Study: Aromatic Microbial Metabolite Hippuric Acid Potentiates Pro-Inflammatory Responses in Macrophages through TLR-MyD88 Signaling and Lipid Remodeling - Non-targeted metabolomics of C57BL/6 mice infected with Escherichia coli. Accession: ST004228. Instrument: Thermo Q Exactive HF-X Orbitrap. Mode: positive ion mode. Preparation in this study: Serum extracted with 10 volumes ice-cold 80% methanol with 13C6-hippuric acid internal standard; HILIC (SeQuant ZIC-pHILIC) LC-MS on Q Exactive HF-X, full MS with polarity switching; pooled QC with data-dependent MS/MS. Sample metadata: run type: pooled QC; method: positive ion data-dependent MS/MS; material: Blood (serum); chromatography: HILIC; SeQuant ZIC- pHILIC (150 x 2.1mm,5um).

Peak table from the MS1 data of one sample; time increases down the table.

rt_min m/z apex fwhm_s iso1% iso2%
0.13 135.1019 6.3e6 10 - -
0.13 149.0238 4.1e6 21 - -
0.15 173.0813 3.7e5 11 - -
0.19 114.0917 3.9e6 6 - -
0.19 168.1235 3.6e6 7 - -
0.20 83.0606 1.1e6 8 - -
0.22 116.1073 3.4e6 3 - -
0.23 135.1019 6.1e6 9 - -
0.26 194.0851 6.5e6 9 - -
0.34 141.1139 4.3e6 9 - -
0.35 168.1235 3.7e6 16 - -
0.39 151.0969 5.1e6 24 - -
0.39 130.1594 1.6e6 9 - -
0.41 114.0917 3.9e6 10 - -
0.41 83.0606 1.1e6 17 - -
0.44 141.1139 4.3e6 11 - -
0.45 102.1281 1.7e6 13 - -
0.45 59.0607 6.8e5 5 - -
0.53 104.0709 5.1e6 9 - -
0.53 74.0959 7.0e5 3 - -
0.54 102.1280 1.7e6 5 - -
0.56 130.1594 1.4e6 44 - -
0.57 149.0238 4.2e6 26 - -
0.61 114.0917 3.9e6 24 - -
0.63 151.0969 5.7e6 21 - -
0.63 141.1139 4.5e6 18 - -
0.63 116.1073 3.0e6 18 - -
0.63 102.1281 1.7e6 8 - -
0.66 135.1019 6.5e6 11 - -
0.66 195.1232 4.6e6 22 - -
0.67 104.0709 5.3e6 8 - -
0.67 168.1235 3.9e6 14 - -
0.69 141.1390 1.5e6 24 - -
0.70 83.0606 1.0e6 6 - -
0.82 118.0866 3.4e6 38 - -
0.83 102.1281 1.8e6 13 - -
0.93 135.1019 6.1e6 7 - -
0.93 141.1139 4.4e6 4 - -
0.96 149.0238 4.1e6 9 - -
0.98 96.0811 8.4e5 22 - -
0.99 114.0917 4.0e6 11 - -
0.99 118.0866 3.4e6 30 - -
0.99 102.1281 1.8e6 46 - -
1.02 88.0760 2.9e6 32 - -
1.04 135.1020 6.5e6 8 - -
1.04 171.1133 5.6e6 13 - -
1.04 151.0969 5.4e6 10 - -
1.04 141.1139 4.3e6 23 - -
1.04 128.9539 5.3e5 49 - -
1.05 113.1078 6.4e6 5 - -
1.05 104.0709 5.2e6 10 - -
1.06 116.1074 2.7e6 18 - -
1.17 135.1020 5.9e6 37 - -
1.20 604.5310 3.3e5 6 - -
1.23 520.3563 1.4e6 6 31 -
1.23 578.5159 3.5e5 8 44 -
1.23 624.5576 3.3e5 7 41 -
1.24 290.1897 9.9e5 6 45 -
1.24 576.4999 5.3e5 8 43 -
1.24 520.4372 4.5e5 6 39 -
1.24 494.4216 4.1e5 8 32 -
1.24 328.2003 3.8e5 6 70 -
1.24 561.4891 3.6e5 7 37 -
1.24 380.3297 3.5e5 6 - -
1.24 548.4686 3.4e5 7 39 -
1.24 445.3319 3.0e5 10 - -
1.25 350.2075 1.4e6 7 32 -
1.25 434.7810 1.2e6 8 52 -
1.25 515.2911 9.6e5 7 24 -
1.25 377.0496 5.3e5 8 - -
1.25 492.4058 4.8e5 9 31 -
1.25 352.2984 4.6e5 6 - -
1.25 384.5826 4.4e5 7 79 -
1.25 491.7970 4.2e5 6 62 -
1.25 468.4058 3.9e5 8 - -
1.25 466.3901 3.8e5 8 - -
1.25 263.0087 3.8e5 7 - -
1.25 374.3062 3.5e5 6 - -
1.25 480.2789 3.5e5 12 - -
1.25 343.1996 3.1e5 11 - -
1.25 514.4480 3.0e5 7 - -
1.25 490.3902 3.0e5 7 - -
1.25 560.3490 3.0e5 6 - -
1.27 299.1397 2.4e6 8 18 -
1.27 351.2900 3.7e5 8 - -
1.27 438.3587 3.6e5 7 - -
1.27 449.3635 3.1e5 7 - -
1.28 303.0307 1.5e6 8 - -
1.28 223.1699 9.6e5 11 - -
1.28 332.1852 3.7e5 9 - -
1.28 82.9896 3.5e5 7 - -
1.28 447.3478 3.0e5 8 - -
1.30 390.3010 6.0e6 6 24 -
1.30 285.2219 2.9e6 5 20 -
1.30 91.0545 2.8e6 32 6 -
1.30 585.2721 2.4e6 7 37 -
1.30 329.2481 1.9e6 6 25 -
1.30 320.2591 1.6e6 5 15 -
1.30 95.0858 1.5e6 35 - -
1.30 338.2697 1.4e6 5 17 -
